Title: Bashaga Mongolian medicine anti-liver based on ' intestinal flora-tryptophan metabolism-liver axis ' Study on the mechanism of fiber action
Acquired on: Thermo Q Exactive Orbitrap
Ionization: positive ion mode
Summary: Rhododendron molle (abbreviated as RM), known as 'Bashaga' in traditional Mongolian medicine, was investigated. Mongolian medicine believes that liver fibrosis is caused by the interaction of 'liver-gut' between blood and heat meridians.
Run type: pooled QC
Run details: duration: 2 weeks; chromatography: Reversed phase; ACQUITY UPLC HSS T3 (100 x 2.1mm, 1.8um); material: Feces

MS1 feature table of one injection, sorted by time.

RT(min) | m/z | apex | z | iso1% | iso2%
6.53 | 191.1795 | 1.8e5 | - | - | -
6.53 | 447.3103 | 1.6e5 | - | - | -
6.56 | 462.2592 | 2.0e6 | 1 | 22 | -
6.56 | 299.2582 | 1.9e6 | 1 | 21 | -
6.56 | 326.3782 | 1.4e6 | 1 | 29 | -
6.56 | 879.5465 | 1.1e6 | 1 | 48 | -
6.56 | 268.1153 | 1.1e6 | 2 | 30 | -
6.56 | 260.1291 | 7.3e5 | - | - | -
6.56 | 219.1745 | 5.8e5 | - | - | -
6.56 | 269.1153 | 4.2e5 | - | - | -
6.56 | 494.1972 | 4.1e5 | - | - | -
6.56 | 289.6288 | 3.7e5 | - | - | -
6.56 | 492.1816 | 3.1e5 | - | - | -
6.56 | 110.0680 | 3.1e5 | - | - | -
6.56 | 288.6286 | 2.9e5 | - | - | -
6.56 | 280.6423 | 2.5e5 | - | - | -
6.56 | 496.1966 | 2.5e5 | - | - | -
6.56 | 290.6263 | 1.9e5 | - | - | -
6.56 | 167.9988 | 1.9e5 | - | - | -
6.56 | 331.7084 | 1.9e5 | - | - | -
6.56 | 271.9829 | 1.8e5 | - | - | -
6.56 | 125.9645 | 1.7e5 | - | - | -
6.56 | 285.2425 | 1.6e5 | - | - | -
6.56 | 309.2426 | 1.6e5 | - | - | -
6.56 | 397.3466 | 1.6e5 | - | - | -
6.56 | 476.2087 | 1.5e5 | - | - | -
6.56 | 130.1546 | 1.5e5 | - | - | -
6.60 | 445.3680 | 1.4e6 | 1 | 37 | -
6.60 | 122.5475 | 1.0e6 | - | - | -
6.60 | 251.1279 | 8.9e5 | - | - | -
6.60 | 233.1901 | 3.9e5 | - | - | -
6.60 | 277.1801 | 3.9e5 | - | - | -
6.60 | 516.4416 | 3.9e5 | - | - | -
6.60 | 307.2268 | 2.8e5 | - | - | -
6.60 | 132.0354 | 2.6e5 | - | - | -
6.60 | 391.3364 | 2.6e5 | - | - | -
6.60 | 265.1799 | 2.5e5 | - | - | -
6.60 | 674.4690 | 1.7e5 | - | - | -
6.60 | 136.0620 | 1.6e5 | - | - | -
6.60 | 130.1644 | 1.5e5 | - | - | -
6.64 | 353.2688 | 2.1e6 | 1 | 21 | -
6.64 | 124.0873 | 1.9e6 | - | - | -
6.64 | 300.3262 | 1.1e6 | 1 | 20 | -
6.64 | 325.2374 | 1.1e6 | 1 | 17 | -
6.64 | 393.2614 | 9.2e5 | - | - | -
6.64 | 551.3597 | 4.4e5 | - | - | -
6.64 | 148.1334 | 3.7e5 | - | - | -
6.64 | 261.2215 | 3.0e5 | - | - | -
6.64 | 130.1542 | 1.7e5 | - | - | -
6.67 | 457.3678 | 2.1e6 | 1 | 35 | -
6.67 | 260.0742 | 7.9e5 | - | - | -
6.67 | 455.3156 | 5.0e5 | 1 | 30 | -
6.67 | 333.2049 | 1.7e5 | - | - | -
6.71 | 439.3573 | 1.6e6 | 1 | 38 | -
6.71 | 544.3400 | 1.1e6 | 1 | 30 | -
6.71 | 482.3243 | 9.9e5 | - | - | -
6.71 | 415.1883 | 6.9e5 | - | - | -
6.71 | 421.3466 | 5.7e5 | 1 | 32 | -
6.71 | 337.2371 | 5.0e5 | - | - | -
6.71 | 431.3155 | 3.6e5 | - | - | -
6.71 | 656.3485 | 3.4e5 | - | - | -
6.71 | 427.2843 | 1.7e5 | - | - | -
6.71 | 319.2266 | 1.5e5 | - | - | -
6.74 | 330.3367 | 8.1e5 | - | - | -
6.74 | 316.3212 | 6.4e5 | - | - | -
6.74 | 170.0966 | 5.6e5 | - | - | -
6.74 | 323.1281 | 2.4e5 | - | - | -
6.74 | 349.2372 | 1.6e5 | - | - | -
6.78 | 459.3470 | 1.0e6 | - | - | -
6.78 | 177.1640 | 8.3e5 | - | - | -
6.78 | 436.2824 | 7.1e5 | - | - | -
6.78 | 395.3309 | 4.7e5 | - | - | -
6.78 | 233.1537 | 2.7e5 | - | - | -
6.78 | 217.1953 | 1.7e5 | - | - | -
6.82 | 832.4532 | 2.3e6 | 1 | 28 | -
6.82 | 490.2464 | 2.1e6 | 1 | 24 | 33
6.82 | 229.1953 | 2.1e6 | - | - | -
6.82 | 423.3259 | 1.9e6 | 1 | 37 | -
6.82 | 670.3643 | 1.9e6 | 1 | 38 | -
6.82 | 275.2007 | 1.7e6 | - | - | -
6.82 | 195.1382 | 1.7e6 | - | - | -
6.82 | 688.4480 | 1.7e6 | - | - | -
6.82 | 564.3324 | 1.6e6 | 1 | 36 | -
6.82 | 599.3696 | 1.6e6 | - | - | -
6.82 | 837.4094 | 1.6e6 | - | - | -
6.82 | 257.1539 | 1.5e6 | 2 | 26 | -
6.82 | 488.2463 | 1.5e6 | 1 | 38 | -
6.82 | 189.1640 | 1.5e6 | - | - | -
6.82 | 665.4599 | 1.5e6 | 1 | 41 | -
6.82 | 221.1538 | 1.5e6 | - | - | -
6.82 | 135.1171 | 1.4e6 | - | - | -
6.82 | 411.3581 | 1.4e6 | - | - | -
6.82 | 175.1484 | 1.3e6 | - | - | -
6.82 | 675.3205 | 1.3e6 | - | - | -
6.82 | 247.1695 | 1.3e6 | - | - | -
6.82 | 203.1796 | 1.2e6 | - | - | -
6.82 | 568.3400 | 1.2e6 | - | - | -
6.82 | 261.1852 | 1.2e6 | - | - | -
6.82 | 424.2827 | 1.1e6 | - | - | -
6.82 | 291.1957 | 1.1e6 | - | - | -
6.82 | 398.2415 | 1.1e6 | - | - | -
6.82 | 470.2963 | 9.6e5 | - | - | -
6.82 | 161.1327 | 9.5e5 | - | - | -
6.82 | 201.1640 | 9.3e5 | - | - | -
6.82 | 309.2060 | 8.9e5 | 1 | 15 | -
6.82 | 147.1170 | 8.9e5 | - | - | -
6.82 | 529.2724 | 8.8e5 | - | - | -
6.82 | 415.3208 | 8.3e5 | 1 | 32 | -
6.82 | 502.2933 | 8.0e5 | - | - | -
6.82 | 133.1015 | 7.7e5 | - | - | -
6.82 | 181.1225 | 7.7e5 | - | - | -
6.82 | 207.1383 | 7.6e5 | - | - | -
6.82 | 239.1431 | 7.5e5 | - | - | -
6.82 | 248.1486 | 7.4e5 | - | - | -
6.82 | 149.1328 | 7.4e5 | - | - | -
6.82 | 528.2649 | 7.4e5 | - | - | -
6.82 | 663.4446 | 7.1e5 | - | - | -
6.82 | 301.2161 | 7.1e5 | - | - | -
6.82 | 539.3564 | 7.0e5 | - | - | -
6.82 | 513.3561 | 7.0e5 | - | - | -
6.82 | 119.0859 | 7.0e5 | - | - | -
6.82 | 263.2008 | 6.7e5 | - | - | -
6.82 | 249.1850 | 6.5e5 | - | - | -
6.82 | 591.3346 | 6.5e5 | - | - | -
6.82 | 546.3225 | 6.3e5 | - | - | -
6.82 | 661.4056 | 6.0e5 | - | - | -
6.82 | 603.3664 | 5.9e5 | - | - | -
6.82 | 174.0553 | 5.9e5 | - | - | -
6.82 | 145.1014 | 5.5e5 | - | - | -
6.82 | 121.1016 | 5.2e5 | - | - | -
6.82 | 200.2283 | 5.2e5 | - | - | -
6.82 | 529.2498 | 5.2e5 | - | - | -
6.82 | 287.2007 | 5.1e5 | - | - | -
6.82 | 311.2217 | 5.1e5 | - | - | -
6.82 | 159.1171 | 5.0e5 | - | - | -
6.82 | 163.1483 | 4.9e5 | - | - | -
6.82 | 515.3717 | 4.9e5 | - | - | -
6.82 | 318.0985 | 4.9e5 | - | - | -
6.82 | 187.1483 | 4.9e5 | - | - | -
6.82 | 577.2338 | 4.7e5 | - | - | -
6.82 | 167.1069 | 4.5e5 | - | - | -
6.82 | 503.2980 | 4.4e5 | - | - | -
6.82 | 573.3177 | 4.4e5 | 1 | 29 | -
6.82 | 515.3359 | 4.2e5 | - | - | -
6.82 | 177.1276 | 4.1e5 | - | - | -
6.82 | 519.3309 | 4.0e5 | - | - | -
6.82 | 517.3508 | 4.0e5 | - | - | -
6.82 | 443.3160 | 3.9e5 | - | - | -
6.82 | 453.3359 | 3.8e5 | - | - | -
6.82 | 223.1695 | 3.8e5 | - | - | -
6.82 | 193.1226 | 3.8e5 | - | - | -
6.82 | 173.1326 | 3.7e5 | - | - | -
6.82 | 131.0858 | 3.4e5 | - | - | -
6.82 | 485.3252 | 3.4e5 | - | - | -
6.82 | 272.3224 | 3.4e5 | - | - | -
6.82 | 429.3001 | 3.3e5 | - | - | -
6.82 | 471.3104 | 3.3e5 | - | - | -
6.82 | 444.3563 | 3.3e5 | - | - | -
6.82 | 189.1275 | 3.3e5 | - | - | -
6.82 | 632.3628 | 3.2e5 | - | - | -
6.82 | 302.1857 | 3.2e5 | - | - | -
6.82 | 425.3051 | 3.2e5 | - | - | -
6.82 | 273.1848 | 3.1e5 | - | - | -
6.82 | 237.1852 | 3.1e5 | - | - | -
6.82 | 105.0705 | 2.9e5 | - | - | -
6.82 | 165.0913 | 2.9e5 | - | - | -
6.82 | 497.3241 | 2.9e5 | - | - | -
6.82 | 719.4473 | 2.8e5 | - | - | -
6.82 | 163.1119 | 2.7e5 | - | - | -
6.82 | 229.1589 | 2.7e5 | - | - | -
6.82 | 364.2329 | 2.6e5 | - | - | -
6.82 | 429.3368 | 2.6e5 | - | - | -
6.82 | 758.4525 | 2.5e5 | - | - | -
6.82 | 441.3007 | 2.5e5 | - | - | -
6.82 | 445.2781 | 2.5e5 | - | - | -
6.82 | 409.2954 | 2.4e5 | - | - | -
6.82 | 345.2053 | 2.4e5 | - | - | -
6.82 | 507.3688 | 2.2e5 | - | - | -
6.82 | 405.3152 | 2.2e5 | - | - | -
6.82 | 487.2875 | 2.2e5 | - | - | -
6.82 | 289.2165 | 2.1e5 | - | - | -
6.82 | 201.2334 | 1.6e5 | - | - | -
6.85 | 542.3216 | 2.2e6 | 1 | 31 | -
6.85 | 331.2478 | 5.5e5 | - | - | -
6.85 | 358.3316 | 4.8e5 | - | - | -
6.85 | 437.3267 | 2.1e5 | - | - | -
6.85 | 132.0810 | 1.5e5 | - | - | -
6.89 | 408.3110 | 2.0e6 | 1 | 27 | -
6.89 | 277.2164 | 1.6e6 | 1 | 19 | -
6.89 | 295.2269 | 1.4e6 | 1 | 18 | -
6.89 | 426.3579 | 9.2e5 | - | - | -
6.89 | 488.2307 | 4.2e5 | 1 | 49 | -
6.89 | 471.3470 | 3.2e5 | - | - | -
6.89 | 313.2373 | 1.9e5 | - | - | -
6.93 | 263.1643 | 1.8e6 | - | - | -
6.93 | 409.3467 | 1.5e6 | 1 | 29 | -
6.93 | 498.3275 | 8.5e5 | - | - | -
6.93 | 415.1883 | 6.5e5 | - | - | -
6.93 | 335.2193 | 5.5e5 | - | - | -
6.93 | 281.2477 | 5.2e5 | - | - | -
6.93 | 427.3209 | 5.1e5 | - | - | -
6.93 | 284.3312 | 4.9e5 | - | - | -
6.93 | 200.2468 | 3.8e5 | - | - | -
6.93 | 233.1902 | 3.1e5 | - | - | -
6.93 | 397.3103 | 2.8e5 | - | - | -
6.93 | 399.3584 | 2.2e5 | - | - | -
6.93 | 391.3354 | 2.1e5 | - | - | -
6.93 | 445.3680 | 1.7e5 | - | - | -
6.93 | 245.1537 | 1.7e5 | - | - | -
6.96 | 293.2112 | 1.3e6 | 1 | 22 | -
6.96 | 109.5221 | 9.4e5 | - | - | -
6.96 | 419.3309 | 6.4e5 | - | - | -
6.96 | 120.0259 | 6.2e5 | - | - | -
6.96 | 441.3729 | 5.6e5 | - | - | -
6.96 | 425.2865 | 1.7e5 | - | - | -
7.00 | 374.3264 | 4.1e5 | - | - | -
7.00 | 342.3367 | 4.1e5 | - | - | -
7.00 | 526.3013 | 1.8e5 | - | - | -
7.03 | 394.2776 | 1.6e6 | 1 | 25 | -
7.03 | 417.2961 | 4.0e5 | - | - | -
7.03 | 199.9755 | 2.0e5 | - | - | -
7.07 | 369.2426 | 1.6e6 | - | - | -
7.07 | 439.3209 | 9.6e5 | 1 | 25 | -
7.07 | 393.3152 | 3.3e5 | - | - | -
7.07 | 195.0807 | 2.2e5 | - | - | -
7.07 | 209.0964 | 2.2e5 | - | - | -
7.07 | 273.2578 | 1.8e5 | - | - | -
7.07 | 197.0963 | 1.7e5 | - | - | -
7.11 | 473.3628 | 1.8e6 | 1 | 34 | -
7.11 | 200.2013 | 1.7e6 | - | - | -
7.11 | 279.2320 | 1.4e6 | - | - | -
7.11 | 417.3366 | 9.2e5 | 1 | 30 | -
7.11 | 411.3262 | 4.3e5 | 1 | 42 | -
7.11 | 239.1642 | 3.0e5 | - | - | -
7.11 | 401.3418 | 2.2e5 | - | - | -
7.11 | 109.5158 | 1.5e5 | - | - | -
7.11 | 508.3409 | 1.5e5 | - | - | -
7.14 | 358.3680 | 1.9e6 | 1 | 24 | -
7.14 | 459.3476 | 1.6e6 | 1 | 29 | -
7.14 | 484.2662 | 1.2e6 | - | - | -
7.14 | 401.2877 | 5.2e5 | - | - | -
7.14 | 200.2462 | 4.3e5 | - | - | -
7.14 | 426.3439 | 3.0e5 | - | - | -
7.14 | 587.3833 | 3.0e5 | - | - | -
7.14 | 360.7291 | 2.7e5 | - | - | -
7.14 | 415.2117 | 2.6e5 | - | - | -
7.14 | 386.3268 | 2.5e5 | - | - | -
7.14 | 449.3271 | 2.3e5 | - | - | -
7.14 | 225.0296 | 2.1e5 | - | - | -
7.14 | 439.2847 | 2.1e5 | - | - | -
7.14 | 442.3020 | 2.0e5 | - | - | -
7.14 | 331.7084 | 1.9e5 | - | - | -
7.14 | 612.3227 | 1.9e5 | - | - | -
7.14 | 441.3004 | 1.9e5 | - | - | -
7.14 | 130.1541 | 1.8e5 | - | - | -
7.14 | 307.2265 | 1.8e5 | - | - | -
7.14 | 314.3055 | 1.7e5 | - | - | -
7.14 | 529.3422 | 1.5e5 | - | - | -
7.18 | 466.3352 | 1.3e6 | - | - | -
7.18 | 427.3212 | 4.5e5 | 1 | 33 | -
7.22 | 485.2495 | 4.0e5 | - | - | -
7.22 | 326.3782 | 3.8e5 | - | - | -
7.22 | 314.3417 | 1.8e5 | - | - | -
7.25 | 381.3150 | 1.4e6 | 1 | 30 | -
7.25 | 237.2213 | 1.3e6 | - | - | -
7.25 | 255.2318 | 1.3e6 | 1 | 18 | -
7.25 | 399.3256 | 1.2e6 | 1 | 33 | -
7.25 | 219.1744 | 1.1e6 | - | - | -
7.25 | 282.2788 | 8.3e5 | - | - | -
7.25 | 207.1745 | 7.1e5 | - | - | -
7.25 | 263.2005 | 6.9e5 | - | - | -
7.25 | 348.2295 | 6.8e5 | - | - | -
7.25 | 149.1326 | 6.7e5 | - | - | -
7.25 | 409.3466 | 6.1e5 | 1 | 34 | -
7.25 | 318.7060 | 6.0e5 | - | - | -
7.25 | 189.1639 | 5.9e5 | - | - | -
7.25 | 404.2825 | 5.8e5 | - | - | -
7.25 | 331.2630 | 5.5e5 | - | - | -
7.25 | 165.0911 | 5.3e5 | - | - | -
7.25 | 890.4948 | 4.8e5 | 1 | 64 | -
7.25 | 287.6503 | 4.8e5 | - | - | -
7.25 | 665.4590 | 4.5e5 | - | - | -
7.25 | 454.3363 | 4.2e5 | - | - | -
7.25 | 201.1638 | 4.2e5 | - | - | -
7.25 | 403.3357 | 4.1e5 | - | - | -
7.25 | 245.1900 | 4.1e5 | - | - | -
7.25 | 203.1796 | 3.9e5 | - | - | -
7.25 | 135.1169 | 3.8e5 | - | - | -
7.25 | 746.4897 | 3.7e5 | - | - | -
7.25 | 195.1745 | 3.7e5 | - | - | -
7.25 | 360.2276 | 3.5e5 | - | - | -
7.25 | 215.1795 | 3.4e5 | - | - | -
7.25 | 233.1899 | 3.4e5 | - | - | -
7.25 | 145.1013 | 3.2e5 | - | - | -
7.25 | 159.1170 | 3.2e5 | - | - | -
7.25 | 501.3031 | 3.2e5 | - | - | -
7.25 | 193.1590 | 3.1e5 | - | - | -
7.25 | 147.1169 | 2.9e5 | - | - | -
7.25 | 249.1848 | 2.9e5 | - | - | -
7.25 | 231.1745 | 2.8e5 | - | - | -
7.25 | 237.1848 | 2.7e5 | - | - | -
7.25 | 205.1588 | 2.5e5 | - | - | -
7.25 | 277.1208 | 2.3e5 | - | - | -
7.25 | 217.1952 | 2.3e5 | - | - | -
7.25 | 191.1794 | 1.8e5 | - | - | -
7.25 | 546.3562 | 1.7e5 | - | - | -
7.25 | 412.2330 | 1.7e5 | - | - | -
7.25 | 273.2213 | 1.7e5 | - | - | -
7.25 | 289.2163 | 1.7e5 | - | - | -
7.29 | 275.1228 | 2.0e6 | 2 | 25 | -
7.29 | 267.1367 | 1.2e6 | - | - | -
7.29 | 296.6363 | 1.0e6 | - | - | -
7.29 | 276.1231 | 8.0e5 | - | - | -
7.29 | 508.2140 | 7.4e5 | - | - | -
7.29 | 113.5718 | 7.0e5 | - | - | -
7.29 | 295.6363 | 6.9e5 | - | - | -
7.29 | 347.2215 | 6.1e5 | - | - | -
7.29 | 506.1976 | 6.0e5 | - | - | -
7.29 | 551.2394 | 5.0e5 | - | - | -
7.29 | 510.2117 | 4.7e5 | - | - | -
7.29 | 383.3311 | 4.5e5 | - | - | -
7.29 | 504.3071 | 3.6e5 | - | - | -
7.29 | 271.9827 | 3.5e5 | - | - | -
7.29 | 239.2369 | 3.5e5 | - | - | -
7.29 | 333.2421 | 2.9e5 | - | - | -
7.29 | 285.1284 | 2.9e5 | - | - | -
7.29 | 895.4496 | 2.1e5 | - | - | -
7.29 | 445.3316 | 2.0e5 | - | - | -
7.29 | 649.3764 | 2.0e5 | - | - | -
7.29 | 193.1224 | 1.5e5 | - | - | -
7.32 | 293.2111 | 1.2e6 | - | - | -
7.32 | 277.2163 | 1.2e6 | - | - | -
7.32 | 333.2037 | 9.4e5 | - | - | -
7.32 | 371.2581 | 4.4e5 | - | - | -
7.32 | 407.2947 | 2.6e5 | - | - | -
7.32 | 197.1537 | 2.6e5 | - | - | -
7.32 | 601.3115 | 1.5e5 | - | - | -
7.36 | 132.5314 | 1.1e6 | - | - | -
7.36 | 183.1745 | 8.3e5 | - | - | -
7.36 | 325.2374 | 5.2e5 | - | - | -
7.36 | 109.1016 | 3.0e5 | - | - | -
7.36 | 253.2164 | 1.8e5 | - | - | -
7.36 | 181.9780 | 1.7e5 | - | - | -
7.36 | 101.5093 | 1.5e5 | - | - | -
7.40 | 658.4003 | 2.3e6 | 1 | 32 | -
7.40 | 275.2007 | 6.0e5 | - | - | -
7.40 | 219.2108 | 5.5e5 | - | - | -
7.40 | 291.1954 | 4.6e5 | - | - | -
7.40 | 385.3467 | 4.0e5 | - | - | -
7.40 | 641.4018 | 3.4e5 | - | - | -
7.40 | 663.3558 | 3.1e5 | - | - | -
7.40 | 339.2893 | 3.1e5 | - | - | -
7.40 | 309.2059 | 3.0e5 | - | - | -
7.40 | 310.2377 | 2.6e5 | - | - | -
7.40 | 238.2247 | 2.4e5 | - | - | -
7.40 | 300.2534 | 2.0e5 | - | - | -
7.40 | 315.1933 | 1.8e5 | - | - | -
7.40 | 167.9987 | 1.7e5 | - | - | -
7.43 | 296.1464 | 7.6e5 | - | - | -
7.43 | 189.1275 | 2.7e5 | - | - | -
7.47 | 349.2349 | 9.1e5 | - | - | -
7.47 | 728.4057 | 6.2e5 | 1 | 40 | -
7.47 | 309.2425 | 5.7e5 | - | - | -
7.47 | 358.2824 | 4.7e5 | - | - | -
7.47 | 291.2321 | 2.8e5 | - | - | -
7.47 | 162.0552 | 2.6e5 | - | - | -
7.47 | 200.2503 | 1.9e5 | - | - | -
7.47 | 110.0236 | 1.7e5 | - | - | -
7.51 | 443.3522 | 1.4e6 | 1 | 33 | -
7.51 | 423.3625 | 3.8e5 | 1 | 28 | -
7.51 | 132.0354 | 3.6e5 | - | - | -
7.51 | 473.3262 | 3.2e5 | - | - | -
7.51 | 468.3088 | 3.1e5 | - | - | -
7.51 | 125.9645 | 2.0e5 | - | - | -
7.51 | 498.3251 | 1.8e5 | - | - | -
7.54 | 443.1832 | 2.1e6 | 1 | 26 | -
7.54 | 329.2687 | 1.6e6 | 1 | 16 | -
7.54 | 351.2508 | 1.4e6 | - | - | -
7.54 | 465.1653 | 1.2e6 | - | - | -
7.54 | 311.2581 | 1.0e6 | - | - | -
7.54 | 459.3469 | 9.9e5 | - | - | -
7.54 | 415.3208 | 9.5e5 | 1 | 22 | -
7.54 | 297.2424 | 7.6e5 | 1 | 16 | -
7.54 | 293.2475 | 6.9e5 | 1 | 22 | -
7.54 | 370.2953 | 5.2e5 | - | - | -
7.54 | 460.2096 | 5.1e5 | - | - | -
7.54 | 626.4419 | 2.7e5 | - | - | -
7.54 | 919.5677 | 2.1e5 | 3 | 104 | -
7.54 | 397.2953 | 1.6e5 | - | - | -
7.54 | 300.2719 | 1.6e5 | - | - | -
7.54 | 309.1882 | 1.5e5 | - | - | -
7.54 | 733.3612 | 1.5e5 | - | - | -
7.58 | 428.3737 | 1.3e6 | 1 | 30 | -
7.58 | 295.2632 | 7.9e5 | - | - | -
7.58 | 401.3417 | 7.1e5 | 1 | 30 | -
7.58 | 556.3696 | 6.6e5 | - | - | -
7.58 | 261.2214 | 5.0e5 | - | - | -
7.58 | 431.3121 | 4.7e5 | - | - | -
7.58 | 383.3311 | 3.8e5 | - | - | -
7.58 | 661.5246 | 3.3e5 | - | - | -
